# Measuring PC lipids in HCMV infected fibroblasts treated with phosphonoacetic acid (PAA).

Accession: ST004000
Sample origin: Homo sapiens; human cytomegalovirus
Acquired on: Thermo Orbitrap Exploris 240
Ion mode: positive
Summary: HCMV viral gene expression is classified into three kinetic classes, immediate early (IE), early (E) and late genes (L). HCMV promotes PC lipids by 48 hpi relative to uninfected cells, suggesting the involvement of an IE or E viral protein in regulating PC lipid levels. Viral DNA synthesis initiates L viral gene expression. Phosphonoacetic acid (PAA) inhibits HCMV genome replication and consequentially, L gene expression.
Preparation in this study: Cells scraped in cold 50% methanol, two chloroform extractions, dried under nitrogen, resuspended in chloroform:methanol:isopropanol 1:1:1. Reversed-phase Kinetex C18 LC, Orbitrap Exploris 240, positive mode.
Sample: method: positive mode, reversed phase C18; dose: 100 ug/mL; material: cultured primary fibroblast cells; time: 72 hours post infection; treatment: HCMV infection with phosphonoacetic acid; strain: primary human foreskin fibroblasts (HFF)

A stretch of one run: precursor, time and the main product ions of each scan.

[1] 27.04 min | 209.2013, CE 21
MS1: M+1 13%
strong (>30%): 209.2012
weak (<5%): 149.0233 167.0341

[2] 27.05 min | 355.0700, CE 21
strong (>30%): 355.0698
medium (5-30%): 73.0469 91.0574 105.9172 153.9434 285.0096

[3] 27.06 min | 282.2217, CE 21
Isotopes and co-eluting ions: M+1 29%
strong (>30%): 282.2216
medium (5-30%): 203.0849
weak (<5%): 108.9041 160.1070 217.1780

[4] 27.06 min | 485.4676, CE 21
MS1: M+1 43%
strong (>30%): 102.1278 103.1312 222.9376 289.1972 302.2463
medium (5-30%): 446.3852

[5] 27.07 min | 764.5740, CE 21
strong (>30%): 102.1277 764.5785
medium (5-30%): 92.1074 143.8715 158.9638 492.8844

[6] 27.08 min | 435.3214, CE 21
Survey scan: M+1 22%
strong (>30%): 52.5746 60.6149 64.7281 84.4664 86.2961 89.1012 96.3658 206.2991 352.8466 416.0004

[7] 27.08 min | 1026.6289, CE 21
strong (>30%): 563.2271 731.4144 1026.6294
medium (5-30%): 183.8471 283.1407 415.1747 418.8011 619.2881 675.3536 729.2925 732.4446 741.5947

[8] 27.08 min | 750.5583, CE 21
strong (>30%): 88.1119 750.5578
medium (5-30%): 100.8728 136.0297 156.1565 246.0524 259.3162 263.1127 279.9538 412.9871 559.7325 630.3532 749.0262

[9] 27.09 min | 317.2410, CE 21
strong (>30%): 102.1275 299.1619
medium (5-30%): 188.9665 208.2217

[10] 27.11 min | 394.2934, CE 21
strong (>30%): 149.0231 150.0266 157.9562 199.9000 209.1180 228.8616 301.9615 373.4391

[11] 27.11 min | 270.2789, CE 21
strong (>30%): 270.2791
weak (<5%): 53.9520 118.0205 179.0954 240.8212

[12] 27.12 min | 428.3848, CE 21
strong (>30%): 73.0469 75.8930 105.0170 214.0178 341.0179 359.0287 428.3847

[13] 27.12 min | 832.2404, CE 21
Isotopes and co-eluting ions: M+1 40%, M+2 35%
strong (>30%): 355.0701 832.2370
medium (5-30%): 132.0660 149.0449 158.9644 221.0846 239.0951 281.0511 299.0620 359.0279 415.0363 466.1223 657.8251 723.0968 749.1263
weak (<5%): 126.9228 239.7415 644.3602

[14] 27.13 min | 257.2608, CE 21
strong (>30%): 257.2668
medium (5-30%): 257.1876
weak (<5%): 256.2632 257.0492

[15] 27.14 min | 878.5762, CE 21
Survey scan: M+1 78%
strong (>30%): 415.1747 471.2374 527.2990 878.5779
medium (5-30%): 140.0956 235.9482 238.9189 274.2559 563.2267 581.2367 611.3929 619.2868 731.4160 749.4297

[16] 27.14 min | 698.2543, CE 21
strong (>30%): 239.0957 295.1040 698.2511
medium (5-30%): 73.9204 102.1280 116.0290 132.1690 143.0914 170.9477 194.1014 221.0843 225.0434 227.0177 299.0627 328.8320 681.2316

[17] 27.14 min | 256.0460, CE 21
strong (>30%): 194.0092 256.0460
medium (5-30%): 88.0757

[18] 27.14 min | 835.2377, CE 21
strong (>30%): 203.0850 835.2396
medium (5-30%): 201.9904 237.7796 282.8303 314.6636 357.0704 364.3479 393.1916 426.7278 747.4904 748.4958

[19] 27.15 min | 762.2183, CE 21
strong (>30%): 158.9642 184.0735 202.0771 577.5179 762.2196
medium (5-30%): 89.9595 100.8990 134.8557 158.2080 241.7828 255.9452 311.7187 332.2165 441.0058 507.0924 612.6525 626.9659 700.4258

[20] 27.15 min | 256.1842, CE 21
strong (>30%): 256.1843
medium (5-30%): 194.0091
weak (<5%): 88.0758 202.0781

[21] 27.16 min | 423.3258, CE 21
strong (>30%): 423.3260
medium (5-30%): 202.0778
weak (<5%): 58.8922 67.0264 80.0922 107.9913 113.0360 148.1176 148.1545 283.9851

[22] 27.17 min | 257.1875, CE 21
strong (>30%): 257.1879
medium (5-30%): 202.0775
weak (<5%): 88.0757 195.0123 196.0053 203.0812

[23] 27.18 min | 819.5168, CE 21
strong (>30%): 202.0780
medium (5-30%): 288.1323 321.7202 417.2976 525.3713 561.4911 713.7319

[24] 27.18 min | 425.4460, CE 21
strong (>30%): 158.9640 202.0780
medium (5-30%): 60.9834 141.8849 180.1577 288.9224

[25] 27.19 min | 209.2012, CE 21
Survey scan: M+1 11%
strong (>30%): 209.2012
medium (5-30%): 149.0234
weak (<5%): 167.0341 202.0780

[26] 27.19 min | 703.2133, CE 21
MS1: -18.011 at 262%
strong (>30%): 85.0277 158.9642 355.0701 549.4207 703.2122

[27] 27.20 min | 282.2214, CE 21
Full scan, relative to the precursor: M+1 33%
strong (>30%): 282.2217
weak (<5%): 50.9745 53.7185 59.2092 87.3436 91.6260 129.6194 257.3399

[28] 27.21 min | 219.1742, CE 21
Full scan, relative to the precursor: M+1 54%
strong (>30%): 219.1743
weak (<5%): 49.4905 52.2520 64.1810 120.2432 143.7722

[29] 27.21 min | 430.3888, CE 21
strong (>30%): 158.9641
medium (5-30%): 60.0809 64.9776 72.8982 98.9842 114.9057 170.9482 247.7430 273.9812 311.2940 401.2561 430.3886

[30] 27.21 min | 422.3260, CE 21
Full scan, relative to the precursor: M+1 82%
strong (>30%): 69.8888 70.0266 149.0236 352.4091

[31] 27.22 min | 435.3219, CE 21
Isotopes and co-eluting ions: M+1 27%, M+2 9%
strong (>30%): 81.0620 98.9842 252.9803 292.1976 435.3265

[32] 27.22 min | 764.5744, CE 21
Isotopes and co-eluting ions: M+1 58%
strong (>30%): 102.1277 764.5699
medium (5-30%): 83.9654 158.9641 733.7769

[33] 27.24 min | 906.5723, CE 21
strong (>30%): 443.1697 609.2334 906.5727
medium (5-30%): 219.1750 429.0884 499.2340 555.2958 563.2269 591.2229 647.2844
weak (<5%): 149.0599 158.9645 205.1230 299.0623 355.0700 471.6602 611.3619 665.2913

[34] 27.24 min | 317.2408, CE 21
strong (>30%): 102.1277
medium (5-30%): 61.9227 87.8978 121.0916 149.1249 200.1336 252.9731 285.2984

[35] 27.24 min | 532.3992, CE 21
strong (>30%): 67.0769 133.1430 142.1229 178.9848 218.7710 335.8634 429.8245

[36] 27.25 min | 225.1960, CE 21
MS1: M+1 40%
strong (>30%): 225.1961
medium (5-30%): 100.1120
weak (<5%): 88.1116 102.1277 112.9999 113.8661 143.1176 154.1588 199.0869

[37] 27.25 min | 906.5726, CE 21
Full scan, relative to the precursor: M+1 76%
strong (>30%): 443.1692 444.1727 609.2332 610.2359
medium (5-30%): 221.0849 298.8089 355.0683 359.0286 429.0887 499.2329 500.2342 555.2981 556.2970 564.2314 591.2202 592.2235 605.1150 618.5613

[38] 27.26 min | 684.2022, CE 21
strong (>30%): 429.0886 684.2021
medium (5-30%): 73.0468 122.8300 221.0845 225.0435 239.0950 341.0175 355.0697 359.0284
weak (<5%): 77.0363 90.9314 281.0523 289.0503 299.0620 321.0178 353.6779 641.8112

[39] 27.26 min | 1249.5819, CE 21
strong (>30%): 203.0849
medium (5-30%): 314.8304 323.7951 517.8304 588.1306 961.4838

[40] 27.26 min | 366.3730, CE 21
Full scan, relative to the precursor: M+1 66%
strong (>30%): 366.3729
medium (5-30%): 284.2953
weak (<5%): 140.8801 221.2555 235.0839

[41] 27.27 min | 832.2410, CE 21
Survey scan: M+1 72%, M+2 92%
strong (>30%): 355.0704 832.2391
medium (5-30%): 134.1430 149.0454 221.0845 273.8269 281.0492 299.0620 359.0283 429.0887 757.7553 806.3577
weak (<5%): 247.8347

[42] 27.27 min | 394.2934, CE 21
strong (>30%): 57.0700 71.0855 77.0522 149.0235 150.0267 150.1349 151.0280 152.0314 209.1179 259.0269

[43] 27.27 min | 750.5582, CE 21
strong (>30%): 88.1120 413.2648 750.5614
medium (5-30%): 170.8620 195.8140 353.3537 407.8889 472.8118 488.3326 674.8289

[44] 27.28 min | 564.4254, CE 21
strong (>30%): 73.2227 96.2390 106.6199 114.0071 142.1251 277.5337 281.4749 383.8268

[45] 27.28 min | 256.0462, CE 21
strong (>30%): 194.0093 256.0461

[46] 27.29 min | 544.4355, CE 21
strong (>30%): 105.0697 136.8549 158.9649 178.9128 202.0898 395.2418

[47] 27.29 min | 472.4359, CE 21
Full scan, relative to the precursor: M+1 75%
strong (>30%): 64.0931 102.1279 161.0302
medium (5-30%): 150.9944 154.8912

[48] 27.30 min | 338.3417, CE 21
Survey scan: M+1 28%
strong (>30%): 338.3416
medium (5-30%): 256.2635

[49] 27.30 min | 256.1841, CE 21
strong (>30%): 256.1841
medium (5-30%): 194.0092

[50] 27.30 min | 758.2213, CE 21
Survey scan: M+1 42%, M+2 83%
strong (>30%): 758.2218
medium (5-30%): 149.0450 221.0848 239.0956 281.0510 299.0620 341.0184 355.0697 359.0286 415.0355 429.0881 503.1070
weak (<5%): 88.1120 158.9635 184.0733 225.0434 331.0402 701.0540

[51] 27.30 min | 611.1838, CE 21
strong (>30%): 355.0693 356.0720 413.2667 611.1891
medium (5-30%): 68.8799 70.9622 98.9591 122.0439 189.2068 254.2755 300.2598 504.5448

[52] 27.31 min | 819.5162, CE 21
strong (>30%): 203.0852 429.2401
medium (5-30%): 117.9281 148.9774 250.8286 812.9501

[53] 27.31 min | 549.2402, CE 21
strong (>30%): 105.9169 170.0607 215.8572 355.7547 413.2648

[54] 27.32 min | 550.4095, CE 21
strong (>30%): 80.9478 94.0346 147.0003 207.8415 221.0846 274.1430 479.0717

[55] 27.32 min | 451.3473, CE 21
strong (>30%): 60.0808
medium (5-30%): 61.0841 392.2881

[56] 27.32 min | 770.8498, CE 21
strong (>30%): 203.0856 413.2660
medium (5-30%): 128.9385 167.8518 421.9502 531.1211 729.1807

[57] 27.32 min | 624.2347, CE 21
strong (>30%): 239.0956 624.2366
medium (5-30%): 212.0271 221.0844 225.0429 291.7575 376.3688 396.8665 501.4867

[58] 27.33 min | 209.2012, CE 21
strong (>30%): 209.2011
medium (5-30%): 149.0233
weak (<5%): 167.0339

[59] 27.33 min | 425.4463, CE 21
strong (>30%): 158.9640 203.0854
medium (5-30%): 74.1003 111.1162 118.1390 142.1121 149.0232 288.9232 311.9044 389.8464

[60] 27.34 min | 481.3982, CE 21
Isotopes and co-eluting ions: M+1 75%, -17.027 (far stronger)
strong (>30%): 88.1121 94.8773 95.1164 112.0682 197.1578 315.7892 318.0576 329.1930 372.8695 413.2660 460.4229

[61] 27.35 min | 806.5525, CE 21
strong (>30%): 413.2655 414.2698 415.2728 416.2755
medium (5-30%): 249.0679 309.3822 388.0397 507.7596 776.4332

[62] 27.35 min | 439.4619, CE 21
strong (>30%): 71.4614 82.3878 86.8089 90.9483 144.5132 230.0398

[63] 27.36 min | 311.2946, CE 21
strong (>30%): 311.2943
weak (<5%): 208.1892 208.2000

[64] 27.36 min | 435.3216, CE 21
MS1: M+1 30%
strong (>30%): 160.9527 435.3226
medium (5-30%): 58.0193 102.9897 152.9641 346.8339

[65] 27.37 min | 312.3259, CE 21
strong (>30%): 312.3261
weak (<5%): 60.9711 154.1359 159.2022 212.9451 217.7663 276.1741 283.2928

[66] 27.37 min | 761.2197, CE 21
strong (>30%): 184.0732 761.2212
medium (5-30%): 99.1054 125.1255 144.0971 239.8043 280.3423 283.0490 299.0614 302.0598 389.1115 428.6754

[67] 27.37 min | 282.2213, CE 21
strong (>30%): 282.2214
weak (<5%): 94.9178 149.1664 173.9485 253.2142

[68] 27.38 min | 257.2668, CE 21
strong (>30%): 257.2669
weak (<5%): 50.0202 87.9861 90.9840 92.0023 194.0101 195.0128

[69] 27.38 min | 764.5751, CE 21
strong (>30%): 102.1277 203.0856 764.5757
medium (5-30%): 80.9480 227.9103 288.2320 413.2661 708.9490

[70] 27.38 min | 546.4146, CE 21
strong (>30%): 156.1384
medium (5-30%): 96.0321 120.9389 256.0139 382.9562

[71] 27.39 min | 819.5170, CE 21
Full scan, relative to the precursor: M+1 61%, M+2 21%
strong (>30%): 413.2663 430.9138
medium (5-30%): 121.9670 207.9982 242.1064 251.7381 476.0096

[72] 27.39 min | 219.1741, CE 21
strong (>30%): 219.1744
weak (<5%): 128.9293 144.0999

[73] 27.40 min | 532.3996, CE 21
strong (>30%): 142.1226 413.2654
medium (5-30%): 435.7232 450.8326 532.3991

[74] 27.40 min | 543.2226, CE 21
strong (>30%): 413.2659 543.2219
medium (5-30%): 86.0652 128.0060 301.1407 317.1061 335.1176 342.2241
